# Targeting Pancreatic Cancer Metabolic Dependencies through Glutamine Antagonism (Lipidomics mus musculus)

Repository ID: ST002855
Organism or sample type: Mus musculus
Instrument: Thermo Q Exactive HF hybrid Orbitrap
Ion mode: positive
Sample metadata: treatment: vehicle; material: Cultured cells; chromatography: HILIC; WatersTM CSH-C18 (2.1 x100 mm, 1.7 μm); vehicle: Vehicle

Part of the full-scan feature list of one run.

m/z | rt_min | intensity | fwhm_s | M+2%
406.2800 | 5.46 | 2.4e4 | 10 | -
399.1780 | 5.46 | 2.4e4 | 12 | -
371.1626 | 5.46 | 2.3e4 | 12 | -
422.3376 | 5.46 | 2.3e4 | 11 | -
494.3608 | 5.48 | 5.9e4 | 6 | -
559.9490 | 5.48 | 2.3e4 | 20 | -
356.2905 | 5.48 | 2.1e4 | 18 | -
679.3641 | 5.53 | 1.4e5 | 7 | -
621.3111 | 5.53 | 1.4e5 | 7 | -
638.3377 | 5.53 | 1.3e5 | 7 | -
451.3894 | 5.53 | 9.9e4 | 5 | -
708.4160 | 5.53 | 4.1e4 | 7 | -
509.4429 | 5.53 | 3.9e4 | 7 | -
722.4316 | 5.53 | 3.4e4 | 5 | -
478.1782 | 5.53 | 3.2e4 | 7 | -
643.2931 | 5.53 | 3.2e4 | 5 | -
810.5290 | 5.59 | 4.7e4 | 8 | -
815.4844 | 5.59 | 2.8e4 | 7 | -
837.4660 | 5.59 | 1.6e4 | 7 | -
379.3184 | 5.61 | 4.3e4 | 7 | -
376.3186 | 5.70 | 6.9e4 | 6 | -
860.5445 | 5.70 | 1.9e4 | 5 | -
436.3999 | 5.72 | 1.2e5 | 6 | -
412.3899 | 5.72 | 1.9e4 | 6 | -
454.3678 | 5.72 | 1.6e4 | 6 | -
409.3790 | 5.74 | 1.9e5 | 6 | -
425.4467 | 5.74 | 7.9e4 | 6 | -
467.4322 | 5.74 | 5.4e4 | 6 | -
457.3289 | 5.74 | 4.8e4 | 6 | 8
477.4053 | 5.74 | 2.0e4 | 6 | -
411.4313 | 5.74 | 1.5e4 | 6 | -
539.1451 | 5.74 | 1.5e4 | 47 | -
496.4839 | 5.74 | 1.4e4 | 6 | -
439.4626 | 5.77 | 2.5e4 | 6 | -
460.3635 | 5.79 | 4.5e4 | 34 | -
736.5135 | 5.81 | 1.8e4 | 7 | -
741.4685 | 5.81 | 1.6e4 | 7 | -
674.4766 | 5.83 | 4.7e4 | 9 | -
386.3420 | 5.85 | 4.4e4 | 8 | -
441.3346 | 5.85 | 3.2e4 | 7 | -
555.8903 | 5.88 | 1.2e5 | 5 | -
597.9375 | 5.88 | 9.6e4 | 5 | -
578.9062 | 5.88 | 6.5e4 | 5 | -
535.8843 | 5.88 | 6.2e4 | 5 | -
553.8950 | 5.88 | 2.9e4 | 7 | -
619.9199 | 5.88 | 1.9e4 | 7 | -
554.9067 | 5.88 | 1.8e4 | 5 | -
593.9433 | 5.88 | 1.6e4 | 5 | -
595.9425 | 5.88 | 1.5e4 | 7 | -
702.2147 | 5.92 | 1.2e5 | 8 | 39
743.2413 | 5.92 | 4.3e4 | 7 | 38
507.3192 | 5.94 | 9.5e4 | 7 | 11
471.2479 | 5.94 | 9.0e4 | 7 | -
918.3725 | 5.94 | 1.8e4 | 5 | -
836.5447 | 5.96 | 2.0e4 | 8 | -
435.3949 | 5.98 | 3.2e4 | 7 | -
492.4042 | 5.98 | 1.6e4 | 43 | -
422.4109 | 6.01 | 8.0e4 | 7 | -
386.3397 | 6.01 | 5.1e4 | 7 | -
461.4104 | 6.01 | 4.6e4 | 7 | -
451.4626 | 6.01 | 2.1e4 | 7 | -
519.4639 | 6.03 | 1.5e4 | 7 | -
368.4253 | 6.12 | 4.9e4 | 18 | -
356.3524 | 6.14 | 3.5e4 | 7 | -
367.3186 | 6.14 | 1.6e4 | 7 | -
378.3347 | 6.14 | 1.6e4 | 5 | -
443.3890 | 6.16 | 4.8e4 | 7 | -
407.3676 | 6.16 | 2.1e4 | 7 | -
460.4152 | 6.18 | 1.8e5 | 7 | 6
501.4419 | 6.18 | 1.7e5 | 7 | 4
401.3417 | 6.18 | 7.6e4 | 8 | -
465.3706 | 6.18 | 5.1e4 | 7 | -
530.4940 | 6.18 | 1.8e4 | 7 | -
555.8901 | 6.22 | 7.9e4 | 9 | -
385.3314 | 6.22 | 1.5e4 | 9 | -
762.5290 | 6.22 | 1.4e4 | 8 | -
364.3574 | 6.25 | 1.0e5 | 8 | -
397.3791 | 6.29 | 1.4e4 | 7 | -
411.2463 | 6.31 | 1.9e4 | 7 | -
427.3550 | 6.31 | 1.6e4 | 5 | -
383.2923 | 6.38 | 4.8e4 | 8 | -
443.3047 | 6.38 | 2.6e4 | 9 | -
370.3791 | 6.38 | 1.9e4 | 7 | -
352.3576 | 6.38 | 1.4e4 | 10 | -
711.6482 | 6.40 | 1.5e5 | 7 | 10
487.2679 | 6.40 | 1.5e4 | 8 | -
452.2963 | 6.40 | 1.5e4 | 5 | -
521.4569 | 6.40 | 1.4e4 | 7 | -
407.2107 | 6.42 | 2.3e4 | 168 | -
393.3340 | 6.46 | 9.3e4 | 8 | -
424.2679 | 6.53 | 1.9e4 | 107 | -
547.4727 | 6.55 | 5.2e4 | 9 | -
851.4666 | 6.55 | 2.6e4 | 8 | -
807.5021 | 6.55 | 2.5e4 | 9 | -
824.5295 | 6.57 | 5.3e4 | 9 | 15
829.4849 | 6.57 | 4.1e4 | 9 | 14
776.5810 | 6.57 | 2.3e4 | 8 | -
453.4052 | 6.60 | 1.3e5 | 7 | -
511.4587 | 6.60 | 1.0e5 | 7 | -
675.6771 | 6.60 | 6.2e4 | 5 | -
475.3873 | 6.60 | 6.0e4 | 7 | -
376.2978 | 6.60 | 4.6e4 | 7 | -
697.6590 | 6.60 | 4.1e4 | 7 | -
396.3951 | 6.60 | 3.3e4 | 7 | -
540.5105 | 6.60 | 2.8e4 | 7 | -
700.4925 | 6.60 | 2.4e4 | 10 | -
554.5261 | 6.60 | 1.7e4 | 7 | -
555.8901 | 6.62 | 1.0e5 | 13 | -
597.9372 | 6.62 | 7.6e4 | 16 | -
578.9060 | 6.62 | 5.2e4 | 9 | -
537.9159 | 6.62 | 2.6e4 | 9 | -
553.8948 | 6.62 | 2.3e4 | 8 | -
554.9063 | 6.62 | 2.2e4 | 9 | -
796.6156 | 6.62 | 1.7e4 | 7 | -
650.4766 | 6.64 | 1.6e5 | 8 | 10
352.3576 | 6.64 | 5.6e4 | 7 | -
874.5450 | 6.64 | 2.6e4 | 7 | -
552.1973 | 6.64 | 2.5e4 | 29 | -
672.4584 | 6.64 | 1.8e4 | 8 | -
710.4976 | 6.70 | 1.6e4 | 8 | -
521.4570 | 6.73 | 2.0e4 | 11 | -
673.5289 | 6.75 | 5.9e4 | 8 | -
695.5111 | 6.75 | 1.4e4 | 7 | -
812.5451 | 6.90 | 1.4e4 | 7 | -
425.3392 | 6.92 | 5.1e4 | 7 | -
752.5892 | 6.92 | 1.7e4 | 7 | -
528.4264 | 6.92 | 1.5e4 | 5 | -
550.4085 | 6.92 | 1.4e4 | 8 | -
698.4740 | 6.94 | 5.1e4 | 12 | -
547.4726 | 6.94 | 2.4e4 | 9 | -
736.5135 | 6.97 | 1.8e4 | 8 | -
368.1537 | 6.99 | 4.7e4 | 12 | 10
578.9061 | 7.03 | 3.5e4 | 7 | -
874.5452 | 7.05 | 3.8e4 | 7 | -
879.5007 | 7.05 | 2.4e4 | 7 | -
597.4886 | 7.05 | 1.7e4 | 8 | -
901.4824 | 7.05 | 1.4e4 | 7 | -
612.1645 | 7.12 | 3.2e4 | 20 | -
566.4549 | 7.12 | 2.4e4 | 8 | -
726.5082 | 7.14 | 2.8e4 | 16 | -
838.5601 | 7.16 | 1.4e5 | 8 | 14
843.5155 | 7.16 | 8.5e4 | 8 | 16
486.5036 | 7.16 | 7.9e4 | 7 | 9
865.4974 | 7.16 | 5.1e4 | 8 | 14
385.2738 | 7.16 | 3.1e4 | 8 | -
821.5337 | 7.16 | 2.9e4 | 8 | -
950.4749 | 7.16 | 1.5e4 | 8 | -
495.4635 | 7.18 | 8.4e4 | 8 | -
524.5154 | 7.18 | 2.2e4 | 7 | -
610.4449 | 7.18 | 1.7e4 | 9 | -
809.4677 | 7.18 | 1.6e4 | 8 | -
613.1648 | 7.18 | 1.5e4 | 21 | -
724.4896 | 7.21 | 8.0e4 | 8 | -
402.3368 | 7.21 | 3.3e4 | 8 | -
743.4841 | 7.21 | 1.7e4 | 8 | -
738.5290 | 7.21 | 1.5e4 | 5 | -
353.2664 | 7.21 | 1.4e4 | 209 | -
801.5535 | 7.23 | 4.9e4 | 8 | 14
822.4827 | 7.23 | 3.4e4 | 9 | -
842.5800 | 7.23 | 3.2e4 | 7 | -
806.5094 | 7.23 | 2.9e4 | 7 | 21
900.5608 | 7.25 | 7.5e4 | 8 | 16
905.5162 | 7.25 | 4.3e4 | 8 | 14
623.5042 | 7.25 | 3.3e4 | 8 | -
927.4979 | 7.25 | 2.7e4 | 8 | -
883.5343 | 7.25 | 2.0e4 | 8 | -
708.5629 | 7.27 | 1.4e4 | 5 | -
552.1973 | 7.31 | 3.9e4 | 24 | 26
479.4211 | 7.36 | 4.5e4 | 8 | -
537.4745 | 7.36 | 2.1e4 | 7 | -
726.5085 | 7.36 | 1.6e4 | 9 | -
381.3340 | 7.40 | 1.8e4 | 7 | -
680.5234 | 7.40 | 1.5e4 | 7 | -
636.4607 | 7.42 | 3.3e4 | 17 | -
533.8851 | 7.45 | 1.7e5 | 5 | 89
578.9059 | 7.45 | 1.5e5 | 5 | -
537.9154 | 7.45 | 1.0e5 | 5 | -
593.9060 | 7.45 | 5.9e4 | 9 | -
554.9063 | 7.45 | 5.6e4 | 7 | -
593.9428 | 7.45 | 5.1e4 | 5 | -
553.8946 | 7.45 | 4.8e4 | 5 | -
619.9189 | 7.45 | 3.8e4 | 8 | -
574.9116 | 7.45 | 3.6e4 | 7 | -
595.9426 | 7.45 | 2.9e4 | 5 | -
576.9105 | 7.45 | 2.9e4 | 9 | -
531.8899 | 7.45 | 2.7e4 | 10 | -
619.8828 | 7.45 | 2.5e4 | 8 | -
661.5285 | 7.45 | 2.2e4 | 7 | -
551.8959 | 7.45 | 1.6e4 | 5 | -
769.4999 | 7.47 | 8.4e4 | 8 | 11
791.4817 | 7.47 | 4.7e4 | 9 | -
463.4259 | 7.47 | 4.6e4 | 7 | -
521.4794 | 7.47 | 1.8e4 | 8 | -
764.5444 | 7.49 | 1.0e5 | 9 | 13
747.5181 | 7.49 | 5.0e4 | 9 | 10
876.4593 | 7.49 | 1.4e4 | 8 | -
690.5078 | 7.51 | 1.7e4 | 12 | -
676.4921 | 7.60 | 1.6e5 | 10 | 9
698.4740 | 7.60 | 1.8e4 | 10 | -
850.5450 | 7.60 | 1.8e4 | 8 | -
1153.7221 | 7.60 | 1.7e4 | 7 | -
440.4102 | 7.62 | 5.0e4 | 7 | -
664.4925 | 7.62 | 3.0e4 | 8 | -
814.5605 | 7.62 | 2.9e4 | 8 | 20
819.5158 | 7.62 | 2.0e4 | 8 | 23
776.2332 | 7.66 | 1.2e5 | 8 | 47
437.4105 | 7.66 | 1.1e5 | 6 | -
817.2598 | 7.66 | 4.5e4 | 8 | -
818.2603 | 7.66 | 3.8e4 | 8 | 36
495.4635 | 7.66 | 3.4e4 | 6 | -
752.5236 | 7.69 | 5.1e4 | 8 | 12
662.4765 | 7.69 | 3.2e4 | 26 | -
660.4607 | 7.69 | 1.5e4 | 7 | -
388.3550 | 7.71 | 1.3e5 | 8 | -
453.4778 | 7.71 | 5.8e4 | 7 | -
467.4939 | 7.71 | 1.9e4 | 7 | -
840.5756 | 7.75 | 2.0e4 | 8 | -
845.5314 | 7.75 | 1.4e4 | 5 | -
636.4970 | 7.77 | 2.2e4 | 11 | -
876.5602 | 7.82 | 2.8e4 | 9 | -
881.5160 | 7.82 | 2.1e4 | 8 | -
900.5606 | 7.84 | 4.1e4 | 8 | -
850.5447 | 7.84 | 3.6e4 | 8 | -
855.5000 | 7.84 | 2.7e4 | 9 | -
573.4881 | 7.84 | 2.6e4 | 8 | -
905.5163 | 7.84 | 2.2e4 | 8 | -
623.5040 | 7.84 | 1.9e4 | 8 | -
833.5183 | 7.84 | 1.6e4 | 7 | -
877.4820 | 7.86 | 1.6e4 | 8 | -
869.3738 | 7.93 | 8.4e4 | 7 | 15
927.4271 | 7.93 | 8.1e4 | 7 | 19
690.5076 | 7.93 | 6.6e4 | 16 | 10
886.4006 | 7.93 | 5.0e4 | 8 | 15
891.3557 | 7.93 | 4.8e4 | 7 | 19
907.3297 | 7.93 | 1.9e4 | 7 | -
956.4784 | 7.93 | 1.5e4 | 7 | -
778.5390 | 7.95 | 8.4e4 | 8 | 15
535.3504 | 7.95 | 8.3e4 | 8 | 10
499.2790 | 7.95 | 6.7e4 | 7 | 7
808.5133 | 8.01 | 3.5e4 | 8 | -
773.5338 | 8.01 | 1.6e4 | 9 | -
750.5054 | 8.01 | 1.5e4 | 12 | -
728.5232 | 8.04 | 1.5e5 | 12 | 12
790.5600 | 8.04 | 3.8e4 | 13 | -
795.5155 | 8.04 | 3.2e4 | 12 | -
817.4977 | 8.04 | 1.7e4 | 12 | -
551.8957 | 8.04 | 1.5e4 | 8 | -
555.8898 | 8.06 | 1.3e5 | 5 | -
876.5605 | 8.06 | 7.3e4 | 8 | 14
926.5763 | 8.06 | 5.2e4 | 9 | 16
599.5039 | 8.06 | 4.1e4 | 8 | -
931.5317 | 8.06 | 2.8e4 | 8 | 17
903.4982 | 8.06 | 2.7e4 | 9 | -
553.8945 | 8.06 | 2.4e4 | 5 | -
953.5135 | 8.06 | 1.8e4 | 9 | -
649.5197 | 8.06 | 1.7e4 | 9 | -
535.8838 | 8.08 | 1.7e5 | 5 | -
533.8849 | 8.08 | 1.5e5 | 5 | -
578.9058 | 8.08 | 1.1e5 | 7 | -
593.9062 | 8.08 | 5.4e4 | 7 | -
554.9060 | 8.08 | 4.8e4 | 7 | -
593.9426 | 8.08 | 4.8e4 | 7 | -
881.5158 | 8.08 | 4.6e4 | 9 | 15
619.9188 | 8.08 | 3.6e4 | 7 | -
574.9115 | 8.08 | 3.2e4 | 7 | -
595.9317 | 8.08 | 3.0e4 | 8 | -
595.9421 | 8.08 | 2.9e4 | 8 | -
531.8899 | 8.08 | 2.7e4 | 8 | -
859.5342 | 8.08 | 2.4e4 | 8 | -
576.9104 | 8.08 | 2.2e4 | 7 | -
619.8827 | 8.08 | 1.8e4 | 5 | -
480.8662 | 8.08 | 1.4e4 | 8 | -
834.5289 | 8.17 | 6.3e4 | 13 | -
662.5127 | 8.17 | 4.2e4 | 10 | 10
549.4882 | 8.21 | 8.1e4 | 8 | 9
826.5449 | 8.21 | 8.0e4 | 8 | 12
831.5003 | 8.21 | 6.1e4 | 8 | 15
809.5184 | 8.21 | 3.7e4 | 9 | 13
853.4823 | 8.21 | 3.4e4 | 8 | -
856.5108 | 8.21 | 2.0e4 | 12 | -
608.4655 | 8.21 | 1.5e4 | 8 | -
716.5233 | 8.23 | 8.5e4 | 17 | 10
540.4627 | 8.23 | 6.9e4 | 7 | -
598.5160 | 8.23 | 4.7e4 | 8 | -
869.5548 | 8.23 | 2.9e4 | 10 | 15
891.5368 | 8.23 | 1.9e4 | 10 | -
562.4447 | 8.23 | 1.8e4 | 7 | -
425.3391 | 8.23 | 1.6e4 | 7 | -
609.5248 | 8.23 | 1.3e4 | 9 | -
886.5812 | 8.25 | 1.4e4 | 12 | -
881.5161 | 8.38 | 1.4e5 | 8 | 16
599.5039 | 8.38 | 1.2e5 | 8 | 13
903.4976 | 8.38 | 7.8e4 | 8 | 17
859.5352 | 8.38 | 6.8e4 | 7 | 15
988.4755 | 8.38 | 2.0e4 | 8 | -
778.5390 | 8.41 | 4.2e4 | 7 | -
879.4975 | 8.43 | 1.2e5 | 9 | -
734.4973 | 8.43 | 8.8e4 | 9 | 26
977.4647 | 8.43 | 1.6e4 | 10 | -
708.5545 | 8.43 | 1.5e4 | 7 | -
835.5338 | 8.45 | 1.2e5 | 10 | 13
964.4753 | 8.45 | 3.2e4 | 9 | -
756.4793 | 8.45 | 2.4e4 | 9 | -
999.4469 | 8.45 | 1.8e4 | 9 | -
523.4724 | 8.45 | 1.7e4 | 8 | -
778.4612 | 8.45 | 1.6e4 | 9 | -
712.5128 | 8.45 | 1.5e4 | 7 | -
804.6116 | 8.54 | 2.0e4 | 8 | -
427.3782 | 8.56 | 1.7e5 | 8 | 66
485.4313 | 8.56 | 8.4e4 | 6 | -
449.3604 | 8.56 | 4.9e4 | 6 | -
444.4048 | 8.56 | 4.8e4 | 8 | -
800.5205 | 8.56 | 1.4e4 | 8 | -
778.5386 | 8.58 | 1.0e5 | 8 | -
395.3495 | 8.60 | 9.8e4 | 8 | -
469.3652 | 8.60 | 7.2e4 | 8 | -
784.5130 | 8.60 | 4.9e4 | 8 | -
817.4748 | 8.60 | 1.9e4 | 6 | -
755.4849 | 8.60 | 1.9e4 | 6 | -
776.5206 | 8.60 | 1.4e4 | 8 | -
795.4931 | 8.60 | 1.4e4 | 8 | -
728.5229 | 8.62 | 1.8e5 | 10 | 12
929.5131 | 8.62 | 1.5e5 | 10 | 15
885.5492 | 8.62 | 1.5e5 | 9 | 15
754.5385 | 8.62 | 1.3e5 | 9 | -
597.9368 | 8.62 | 1.2e5 | 5 | -
555.8897 | 8.62 | 8.8e4 | 5 | -
535.8838 | 8.62 | 8.5e4 | 5 | -
578.9056 | 8.62 | 6.4e4 | 5 | -
1014.4909 | 8.62 | 4.4e4 | 9 | 20
554.9058 | 8.62 | 3.0e4 | 8 | -
619.9189 | 8.62 | 2.7e4 | 5 | -
750.5048 | 8.62 | 2.5e4 | 9 | -
1027.4808 | 8.62 | 2.2e4 | 12 | -
1049.4626 | 8.62 | 2.2e4 | 9 | -
987.4719 | 8.62 | 1.6e4 | 9 | -
619.8825 | 8.62 | 1.6e4 | 5 | -
593.9425 | 8.62 | 1.5e4 | 10 | -
595.9425 | 8.62 | 1.4e4 | 6 | -
1072.4485 | 8.62 | 1.4e4 | 9 | -
923.4965 | 8.64 | 1.8e4 | 13 | -
760.5127 | 8.67 | 1.5e5 | 13 | 11
804.4763 | 8.67 | 2.5e4 | 13 | -
782.4960 | 8.69 | 4.9e4 | 16 | -
651.5353 | 8.71 | 1.4e4 | 12 | -
928.5916 | 8.73 | 4.6e4 | 9 | 17
690.5071 | 8.73 | 3.1e4 | 12 | -
933.5468 | 8.73 | 2.7e4 | 9 | -
785.4666 | 8.75 | 7.2e4 | 8 | -
810.5284 | 8.75 | 6.6e4 | 14 | -
738.5283 | 8.75 | 5.8e4 | 10 | 11
743.4839 | 8.75 | 3.8e4 | 13 | -
820.4380 | 8.75 | 2.6e4 | 8 | -
758.4480 | 8.75 | 2.4e4 | 8 | 20
765.4655 | 8.75 | 2.2e4 | 10 | -
798.4563 | 8.75 | 1.9e4 | 8 | -
716.4627 | 8.75 | 1.9e4 | 8 | -
721.5018 | 8.75 | 1.8e4 | 14 | -
736.5598 | 8.75 | 1.4e4 | 5 | -
549.4879 | 8.77 | 6.1e4 | 17 | -
366.3729 | 8.77 | 5.4e4 | 8 | -
448.3505 | 8.80 | 4.5e4 | 86 | -
858.5193 | 8.80 | 4.0e4 | 9 | -
879.4976 | 8.80 | 3.9e4 | 16 | -
469.3289 | 8.80 | 3.7e4 | 120 | -
811.5319 | 8.82 | 3.1e4 | 14 | -
854.4922 | 8.82 | 1.4e4 | 12 | -
836.5426 | 8.84 | 3.5e4 | 14 | -
854.5686 | 8.84 | 2.9e4 | 9 | -
832.5105 | 8.84 | 2.2e4 | 14 | -
826.5365 | 8.86 | 1.9e4 | 9 | -
804.5544 | 8.88 | 1.7e5 | 9 | 13
788.5441 | 8.90 | 1.5e4 | 8 | -
553.3900 | 8.93 | 5.3e4 | 27 | -
662.5125 | 8.93 | 4.2e4 | 11 | -
864.5603 | 8.93 | 2.2e4 | 9 | -
781.5003 | 8.95 | 3.1e4 | 9 | -
843.4910 | 8.95 | 3.1e4 | 8 | -
862.5528 | 8.95 | 1.7e4 | 14 | -
587.5038 | 8.95 | 1.6e4 | 6 | -
808.5199 | 8.97 | 6.4e4 | 8 | -
821.5089 | 8.97 | 2.4e4 | 8 | -
531.4080 | 8.99 | 1.3e5 | 27 | 6
738.5440 | 8.99 | 2.9e4 | 7 | -
717.5264 | 8.99 | 2.5e4 | 12 | -
462.1465 | 8.99 | 1.4e4 | 9 | -
589.4611 | 9.01 | 8.5e4 | 27 | -
764.5440 | 9.01 | 8.1e4 | 13 | -
769.4993 | 9.01 | 4.5e4 | 14 | 13
791.4812 | 9.01 | 2.7e4 | 14 | -
747.5174 | 9.01 | 2.1e4 | 13 | -
878.5758 | 9.04 | 1.0e5 | 14 | 25
861.5493 | 9.04 | 3.4e4 | 14 | -
905.5131 | 9.04 | 3.2e4 | 14 | -
782.5906 | 9.04 | 1.4e4 | 9 | -
811.4822 | 9.06 | 1.7e5 | 9 | 11
601.5194 | 9.06 | 7.5e4 | 14 | 9
883.5311 | 9.06 | 6.1e4 | 14 | 21
808.5070 | 9.06 | 4.7e4 | 9 | -
742.4786 | 9.06 | 4.6e4 | 9 | -
